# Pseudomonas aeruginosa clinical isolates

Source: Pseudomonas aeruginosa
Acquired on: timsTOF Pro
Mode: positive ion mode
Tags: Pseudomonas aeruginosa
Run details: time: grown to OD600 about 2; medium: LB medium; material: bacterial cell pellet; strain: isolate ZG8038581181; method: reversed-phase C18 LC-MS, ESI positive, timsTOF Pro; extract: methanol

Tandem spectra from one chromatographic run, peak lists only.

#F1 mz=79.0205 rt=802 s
m/e: 45.987; 48.975; 51.022; 61.010; 62.017; 62.990; 63.997; 64.399; 69.487; 79.021
I: 2; 5; 3; 19; 10; 10; 100; 1; 5; 39

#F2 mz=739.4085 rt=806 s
m/e: 70.065; 72.079; 140.140; 163.063; 183.152; 188.046; 190.049; 195.113; 206.054; 211.146; 229.156; 230.159; 273.138; 301.130; 303.137; 398.180; 412.288; 420.688; 473.288; 559.144; 602.714; 675.845
I: 64; 15; 14; 16; 13; 98; 12; 14; 30; 24; 100; 36; 15; 25; 16; 15; 19; 13; 16; 13; 14; 12

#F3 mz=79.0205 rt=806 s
m/e: 46.994; 47.084; 47.998; 48.974; 59.975; 61.009; 62.019; 62.990; 63.997; 64.340; 64.486; 65.477; 74.483; 79.021
I: 7; 1; 3; 9; 4; 3; 16; 5; 100; 1; 1; 4; 3; 61

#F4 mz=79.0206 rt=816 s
m/e: 46.995; 48.975; 57.987; 58.986; 61.010; 62.018; 62.989; 63.997; 67.992; 68.982; 77.038; 79.021
I: 20; 3; 3; 3; 14; 8; 4; 100; 4; 3; 3; 80

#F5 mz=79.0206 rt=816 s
m/e: 46.995; 47.967; 48.975; 61.010; 62.989; 63.998; 79.021
I: 7; 8; 6; 9; 16; 100; 75

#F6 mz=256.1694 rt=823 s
m/e: 97.991; 130.064; 133.101; 144.176; 145.053; 146.056; 153.024; 155.066; 158.061; 159.069; 172.074; 173.074; 183.069; 184.074; 185.083; 197.132; 198.092; 198.865; 199.095; 201.113; 218.998; 256.168
I: 13; 32; 11; 15; 31; 9; 12; 12; 7; 26; 27; 18; 29; 27; 6; 15; 44; 9; 18; 9; 8; 100

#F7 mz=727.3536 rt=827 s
m/e: 70.064; 71.069; 116.069; 174.028; 183.147; 184.148; 208.077; 211.144; 233.080; 261.077; 262.077; 262.131; 289.070; 326.207; 374.160; 374.184; 399.177; 402.155; 403.159; 499.213; 595.085; 672.773
I: 45; 20; 39; 16; 24; 25; 22; 59; 42; 100; 18; 21; 31; 49; 61; 20; 23; 24; 15; 16; 15; 16

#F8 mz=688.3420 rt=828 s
m/e: 69.069; 70.064; 71.068; 86.095; 105.035; 106.035; 116.070; 152.058; 183.148; 184.151; 211.145; 212.150; 222.063; 250.062; 251.067; 268.073; 295.157; 335.150; 363.144; 439.249; 573.276; 574.662
I: 15; 66; 13; 11; 58; 11; 28; 11; 45; 19; 58; 28; 30; 100; 16; 32; 12; 36; 56; 15; 21; 11

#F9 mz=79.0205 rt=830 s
m/e: 46.995; 48.974; 60.481; 61.009; 62.010; 62.018; 62.991; 63.998; 79.021
I: 11; 16; 8; 6; 7; 16; 7; 100; 39

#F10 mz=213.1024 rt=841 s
m/e: 57.935; 74.097; 84.957; 86.095; 88.988; 110.036; 115.055; 118.067; 142.063; 144.068; 151.986; 168.069; 169.076; 170.083; 171.088; 198.079; 199.080; 213.101
I: 11; 12; 7; 13; 15; 5; 14; 6; 14; 25; 8; 13; 57; 100; 7; 51; 11; 100

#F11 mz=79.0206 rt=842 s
m/e: 45.988; 46.995; 48.974; 49.108; 60.480; 61.010; 62.018; 62.990; 63.997; 76.998; 79.021
I: 6; 10; 7; 3; 6; 3; 6; 7; 100; 5; 30

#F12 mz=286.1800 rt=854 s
m/e: 104.053; 113.095; 115.057; 127.053; 130.066; 132.046; 149.017; 159.070; 162.053; 171.045; 172.076; 183.068; 184.075; 184.086; 185.083; 198.091; 199.098; 210.089; 226.122; 226.216; 256.080; 286.181
I: 9; 7; 7; 7; 17; 12; 7; 8; 7; 6; 14; 16; 6; 8; 13; 18; 10; 9; 7; 7; 7; 100

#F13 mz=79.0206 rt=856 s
m/e: 45.987; 46.993; 50.971; 60.481; 61.010; 61.538; 62.019; 62.989; 63.997; 64.999; 69.485; 76.997; 79.020
I: 2; 5; 3; 4; 18; 1; 4; 3; 100; 4; 3; 3; 55

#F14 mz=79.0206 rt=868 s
m/e: 53.037; 61.010; 63.997; 64.588; 64.973; 65.479; 79.021
I: 5; 7; 100; 3; 14; 7; 52

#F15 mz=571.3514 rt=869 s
m/e: 57.033; 132.045; 145.053; 146.024; 146.060; 159.068; 172.076; 174.053; 183.069; 184.076; 185.084; 198.091; 199.102; 200.066; 202.089; 240.136; 264.950; 275.127; 286.180; 287.182; 288.185; 356.841
I: 4; 3; 3; 3; 7; 7; 6; 5; 7; 26; 11; 23; 3; 4; 3; 6; 3; 3; 100; 10; 3; 3

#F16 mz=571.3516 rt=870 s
m/e: 55.055; 116.051; 144.044; 154.066; 156.083; 159.068; 160.077; 162.056; 168.078; 172.076; 183.068; 184.077; 185.081; 186.056; 198.092; 199.098; 227.131; 240.139; 245.122; 274.173; 286.181; 287.183
I: 4; 4; 7; 6; 4; 12; 10; 8; 5; 12; 10; 30; 6; 7; 31; 8; 4; 6; 5; 5; 100; 17

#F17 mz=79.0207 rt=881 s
m/e: 46.993; 59.975; 61.010; 62.990; 63.997; 64.969; 65.003; 69.485; 79.020
I: 11; 7; 11; 12; 100; 5; 6; 7; 25

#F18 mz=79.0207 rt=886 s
m/e: 60.480; 62.015; 63.997; 70.986; 79.021
I: 10; 7; 100; 7; 33

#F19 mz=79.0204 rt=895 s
m/e: 46.994; 48.974; 62.019; 63.997; 79.021
I: 16; 10; 13; 100; 59

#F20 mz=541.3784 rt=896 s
m/e: 158.059; 159.068; 160.073; 161.079; 167.073; 168.081; 170.059; 172.075; 173.083; 183.068; 184.076; 185.083; 186.090; 187.093; 198.092; 270.185; 271.188; 272.200; 273.204
I: 2; 33; 3; 1; 1; 6; 1; 16; 4; 1; 48; 28; 9; 1; 6; 100; 32; 65; 10

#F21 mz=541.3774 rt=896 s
m/e: 130.065; 158.060; 159.068; 160.073; 168.081; 172.076; 173.082; 184.076; 185.083; 186.090; 198.091; 199.097; 270.185; 271.189; 272.201; 273.204; 274.207
I: 2; 1; 39; 3; 5; 20; 5; 47; 26; 8; 3; 1; 100; 24; 98; 11; 1

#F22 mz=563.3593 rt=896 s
m/e: 70.064; 80.948; 172.034; 176.935; 235.978; 242.188; 247.096; 270.184; 272.202; 291.857; 292.168; 293.136; 293.171; 293.210; 294.184; 295.193; 296.189; 312.192; 366.824; 531.954
I: 2; 2; 2; 1; 1; 2; 3; 1; 2; 1; 100; 1; 16; 1; 54; 6; 2; 2; 1; 1

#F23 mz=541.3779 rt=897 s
m/e: 130.065; 159.068; 160.073; 168.081; 172.076; 173.082; 184.076; 185.083; 186.090; 198.091; 199.098; 200.106; 270.185; 271.189; 272.201; 273.204; 274.207
I: 1; 36; 3; 4; 18; 4; 35; 21; 7; 3; 1; 1; 72; 16; 100; 9; 1

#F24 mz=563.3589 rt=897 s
m/e: 80.947; 146.976; 158.963; 229.153; 237.111; 259.138; 272.196; 288.196; 289.925; 292.168; 293.170; 293.207; 294.182; 294.218; 295.186; 310.178; 312.193; 376.837; 455.201; 474.023; 532.968; 557.817
I: 2; 1; 3; 1; 2; 1; 2; 2; 2; 78; 22; 3; 100; 1; 11; 1; 2; 1; 3; 1; 1; 1

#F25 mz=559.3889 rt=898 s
m/e: 130.065; 144.045; 145.053; 158.058; 159.068; 160.072; 162.055; 168.083; 172.076; 173.084; 175.061; 184.075; 185.081; 186.091; 187.093; 270.185; 271.191; 272.200; 273.204; 288.196; 289.198; 292.167
I: 2; 3; 2; 2; 44; 7; 5; 2; 17; 3; 3; 5; 4; 9; 2; 15; 7; 100; 14; 57; 14; 5

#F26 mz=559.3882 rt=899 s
m/e: 130.065; 144.045; 158.060; 159.068; 160.072; 162.055; 172.076; 173.081; 175.062; 184.077; 185.081; 186.051; 186.092; 187.095; 270.185; 271.193; 272.201; 273.204; 288.196; 289.199; 290.199; 292.169
I: 2; 2; 3; 44; 9; 3; 17; 4; 3; 4; 5; 1; 10; 3; 11; 3; 100; 16; 44; 11; 2; 3

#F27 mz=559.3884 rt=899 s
m/e: 130.066; 144.046; 146.060; 158.061; 159.068; 160.072; 162.056; 172.076; 173.081; 175.061; 184.078; 185.083; 186.092; 214.122; 270.185; 271.189; 271.234; 272.200; 273.205; 288.196; 289.200; 292.166
I: 2; 3; 1; 2; 43; 5; 5; 24; 3; 3; 4; 4; 7; 2; 11; 3; 1; 100; 19; 47; 11; 2

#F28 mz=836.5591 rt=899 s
m/e: 292.167; 293.168; 294.183; 295.186; 296.188; 312.194; 565.376
I: 11; 4; 100; 22; 2; 2; 3

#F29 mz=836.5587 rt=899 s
m/e: 292.167; 293.171; 294.183; 295.186; 296.187; 312.193; 565.374; 566.376
I: 13; 2; 100; 22; 1; 2; 1; 1

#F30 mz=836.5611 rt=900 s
m/e: 292.167; 293.171; 294.183; 295.186; 296.191; 312.198; 565.377
I: 15; 4; 100; 28; 3; 2; 3

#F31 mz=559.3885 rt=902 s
m/e: 131.071; 144.044; 159.070; 160.072; 162.053; 172.076; 172.092; 173.079; 186.090; 221.020; 240.922; 270.185; 271.185; 272.201; 273.202; 287.141; 288.196; 289.200; 292.167; 324.100; 360.198; 478.989
I: 4; 6; 30; 8; 5; 6; 4; 8; 23; 3; 4; 21; 3; 100; 20; 4; 64; 11; 6; 3; 3; 3

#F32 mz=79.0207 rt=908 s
m/e: 45.986; 46.994; 47.576; 48.973; 48.989; 49.499; 54.496; 57.935; 60.974; 60.987; 62.018; 62.989; 63.500; 63.997; 64.986; 65.995; 68.501; 69.486; 79.021
I: 15; 26; 3; 10; 6; 6; 15; 4; 11; 9; 12; 10; 8; 100; 8; 5; 18; 7; 8

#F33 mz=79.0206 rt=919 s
m/e: 46.994; 62.010; 62.016; 62.989; 63.997; 67.993; 79.020
I: 7; 12; 6; 24; 100; 19; 38

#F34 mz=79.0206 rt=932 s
m/e: 46.995; 47.965; 50.971; 60.482; 61.010; 62.009; 62.989; 63.997; 64.970; 65.366; 79.020
I: 14; 13; 10; 8; 33; 6; 7; 100; 6; 4; 20

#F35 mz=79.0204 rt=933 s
m/e: 46.995; 47.967; 61.010; 62.018; 62.989; 63.998; 79.020
I: 4; 9; 7; 5; 11; 100; 48

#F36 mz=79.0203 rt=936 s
m/e: 46.996; 61.011; 62.017; 62.988; 63.998; 64.970; 79.021
I: 17; 19; 22; 15; 100; 23; 18

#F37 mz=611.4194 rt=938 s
m/e: 55.054; 131.069; 145.056; 146.062; 158.059; 159.068; 160.073; 172.076; 173.079; 174.087; 184.081; 185.085; 188.067; 200.107; 220.007; 283.146; 298.217; 299.220; 314.212; 315.216; 316.226; 609.817
I: 5; 5; 5; 6; 15; 95; 13; 70; 5; 7; 8; 4; 4; 5; 4; 4; 100; 21; 70; 20; 4; 4

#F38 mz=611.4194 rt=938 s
m/e: 55.055; 56.059; 95.085; 117.057; 132.040; 156.951; 158.063; 159.068; 160.072; 163.069; 172.076; 173.084; 176.068; 183.067; 184.075; 186.094; 194.114; 198.091; 298.216; 299.219; 314.211; 315.214
I: 7; 5; 5; 5; 7; 6; 21; 88; 9; 6; 74; 12; 7; 6; 17; 9; 6; 13; 100; 33; 62; 24

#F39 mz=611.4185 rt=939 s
m/e: 72.078; 100.113; 114.049; 131.067; 132.043; 158.060; 159.069; 160.076; 162.053; 172.076; 173.080; 174.057; 184.077; 186.089; 187.101; 214.129; 240.141; 298.217; 299.219; 313.236; 314.211; 315.215
I: 4; 3; 5; 5; 6; 17; 71; 14; 5; 65; 10; 6; 6; 7; 5; 4; 4; 100; 39; 4; 75; 18

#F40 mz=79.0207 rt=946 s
m/e: 48.974; 61.010; 62.988; 63.997; 68.407; 68.995; 79.022
I: 19; 9; 21; 100; 4; 10; 18

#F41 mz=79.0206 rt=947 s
m/e: 45.986; 46.995; 47.116; 61.009; 62.017; 62.991; 63.997; 68.981; 79.020
I: 12; 8; 5; 6; 10; 8; 100; 10; 15

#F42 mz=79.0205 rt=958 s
m/e: 45.985; 52.418; 55.981; 61.011; 62.017; 62.991; 63.997; 64.599; 79.021
I: 5; 3; 7; 5; 14; 9; 100; 3; 62

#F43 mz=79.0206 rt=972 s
m/e: 46.993; 48.975; 62.994; 63.997; 79.021
I: 11; 10; 9; 100; 32

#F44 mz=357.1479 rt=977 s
m/e: 80.945; 82.026; 127.113; 132.013; 135.119; 137.133; 142.944; 220.934; 226.891; 245.070; 256.092; 264.243; 289.215; 316.186; 357.147
I: 8; 14; 13; 9; 12; 12; 9; 14; 13; 14; 7; 6; 5; 6; 100

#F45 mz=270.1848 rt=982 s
m/e: 71.085; 123.083; 129.071; 130.066; 133.102; 140.048; 144.047; 144.941; 159.069; 167.070; 168.082; 172.073; 184.075; 186.091; 198.093; 205.128; 212.104; 227.966; 270.186
I: 10; 9; 9; 7; 6; 6; 19; 7; 12; 11; 27; 14; 59; 11; 9; 6; 8; 6; 100

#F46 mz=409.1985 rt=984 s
m/e: 56.047; 84.079; 118.920; 124.938; 133.077; 136.064; 142.950; 156.951; 176.965; 200.091; 311.145; 324.371; 380.158; 409.199
I: 10; 31; 14; 9; 15; 13; 11; 13; 14; 12; 11; 6; 6; 100

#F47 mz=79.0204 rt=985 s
m/e: 45.987; 46.994; 61.010; 63.997; 79.022
I: 7; 14; 26; 100; 62

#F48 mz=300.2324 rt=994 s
m/e: 57.072; 101.005; 120.043; 130.063; 141.148; 158.060; 159.068; 160.070; 167.940; 172.077; 173.075; 174.080; 180.195; 183.067; 184.069; 185.079; 217.053; 300.231
I: 6; 3; 6; 7; 3; 9; 100; 9; 4; 61; 11; 5; 4; 4; 6; 4; 5; 48

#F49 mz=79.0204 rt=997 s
m/e: 60.481; 61.011; 62.019; 62.990; 63.997; 72.040; 73.470; 79.020
I: 18; 11; 17; 28; 100; 5; 5; 20

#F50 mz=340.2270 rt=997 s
m/e: 67.057; 100.022; 103.055; 116.052; 127.056; 128.065; 132.045; 156.080; 158.061; 159.069; 163.061; 172.073; 183.070; 184.075; 185.084; 187.050; 196.076; 200.074; 214.084; 223.100; 277.816; 340.227
I: 11; 9; 10; 12; 10; 9; 10; 25; 18; 43; 11; 16; 44; 56; 9; 9; 23; 9; 19; 12; 12; 100

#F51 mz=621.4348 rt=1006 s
m/e: 81.018; 121.028; 135.005; 159.014; 176.066; 256.892; 287.960; 319.234; 320.198; 322.100; 322.135; 322.216; 323.146; 323.217; 324.223; 326.210; 340.222; 477.005; 516.176; 524.263; 525.383; 602.837
I: 11; 10; 10; 8; 9; 9; 13; 9; 8; 9; 7; 100; 7; 43; 9; 10; 15; 7; 7; 8; 8; 7

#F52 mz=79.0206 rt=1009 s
m/e: 58.503; 61.011; 62.018; 62.990; 63.997; 77.194; 79.021
I: 13; 19; 21; 13; 99; 4; 100

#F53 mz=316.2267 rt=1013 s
m/e: 92.048; 92.064; 130.064; 158.060; 159.069; 171.067; 172.077; 177.042; 184.076; 186.091; 195.960; 207.033; 214.125; 216.124; 253.101; 256.170; 316.229
I: 10; 11; 21; 19; 50; 11; 25; 8; 8; 8; 10; 6; 7; 5; 8; 10; 100

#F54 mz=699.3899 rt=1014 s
m/e: 75.046; 85.028; 90.970; 90.977; 156.959; 211.135; 221.041; 322.862; 343.229; 347.180; 367.825; 400.808; 407.275; 408.283; 456.949; 463.930; 503.247; 504.258; 504.983; 553.332; 655.409; 699.388
I: 6; 5; 4; 4; 6; 5; 4; 3; 3; 5; 5; 7; 19; 4; 4; 3; 7; 6; 4; 6; 5; 100

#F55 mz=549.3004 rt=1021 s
m/e: 83.086; 90.977; 104.992; 147.081; 149.022; 153.977; 174.115; 210.968; 230.093; 233.112; 275.126; 352.977; 379.170; 380.174; 403.240; 457.791; 547.382; 549.297
I: 2; 3; 29; 2; 5; 9; 4; 4; 5; 5; 4; 3; 100; 9; 4; 3; 4; 16

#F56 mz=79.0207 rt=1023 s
m/e: 45.986; 46.994; 47.390; 48.974; 63.997; 77.040; 79.021
I: 10; 11; 4; 8; 100; 7; 38

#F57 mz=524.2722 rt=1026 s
m/e: 72.052; 111.080; 120.988; 124.937; 129.054; 142.946; 159.109; 167.979; 168.983; 185.995; 214.070; 214.159; 279.157; 285.086; 293.029; 307.977; 313.272; 320.975; 463.220; 464.221; 467.204; 524.273
I: 9; 6; 9; 19; 7; 11; 9; 20; 9; 9; 9; 7; 7; 9; 9; 9; 10; 15; 38; 7; 10; 100

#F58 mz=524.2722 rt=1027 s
m/e: 55.054; 89.058; 119.038; 124.938; 133.086; 137.096; 142.947; 153.131; 165.052; 165.090; 167.980; 171.138; 194.119; 198.095; 256.882; 283.134; 463.220; 464.221; 474.201; 506.246; 522.481; 524.273
I: 16; 14; 10; 45; 15; 16; 14; 12; 9; 9; 31; 11; 13; 10; 9; 9; 75; 10; 9; 10; 11; 100

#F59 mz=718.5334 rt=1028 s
m/e: 55.055; 57.068; 57.074; 83.087; 95.085; 104.997; 113.135; 136.930; 149.134; 178.015; 242.930; 265.254; 304.918; 310.938; 441.260; 465.268; 559.980; 575.486; 576.509; 577.520; 578.523; 579.538
I: 20; 17; 19; 14; 25; 21; 12; 14; 24; 12; 14; 13; 16; 15; 12; 13; 13; 17; 20; 100; 58; 29

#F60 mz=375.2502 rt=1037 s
m/e: 67.054; 155.105; 156.963; 171.103; 172.942; 174.126; 205.047; 246.127; 249.115; 317.165; 375.251
I: 15; 26; 16; 9; 21; 9; 11; 7; 16; 12; 100

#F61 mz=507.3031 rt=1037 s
m/e: 59.049; 133.083; 135.117; 153.130; 166.093; 168.980; 171.142; 177.116; 185.117; 186.131; 194.122; 196.167; 199.094; 243.119; 304.194; 350.182; 367.276; 371.164; 505.163; 507.303
I: 9; 14; 8; 7; 17; 7; 7; 13; 8; 10; 5; 8; 6; 7; 7; 7; 4; 11; 6; 100

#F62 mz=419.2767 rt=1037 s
m/e: 71.087; 80.950; 90.114; 90.978; 103.054; 112.051; 121.028; 133.101; 138.092; 142.061; 148.961; 149.016; 149.097; 155.071; 162.048; 200.102; 226.891; 293.138; 315.265; 338.878; 341.266; 419.276
I: 13; 16; 7; 8; 12; 10; 8; 9; 12; 9; 11; 9; 10; 6; 8; 12; 4; 7; 6; 5; 8; 100

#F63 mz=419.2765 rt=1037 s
m/e: 68.992; 80.947; 93.067; 97.100; 101.003; 108.042; 129.069; 142.058; 156.956; 200.105; 211.138; 212.102; 226.956; 256.953; 340.229; 419.278
I: 3; 14; 8; 8; 7; 4; 8; 9; 3; 5; 4; 7; 4; 6; 3; 100
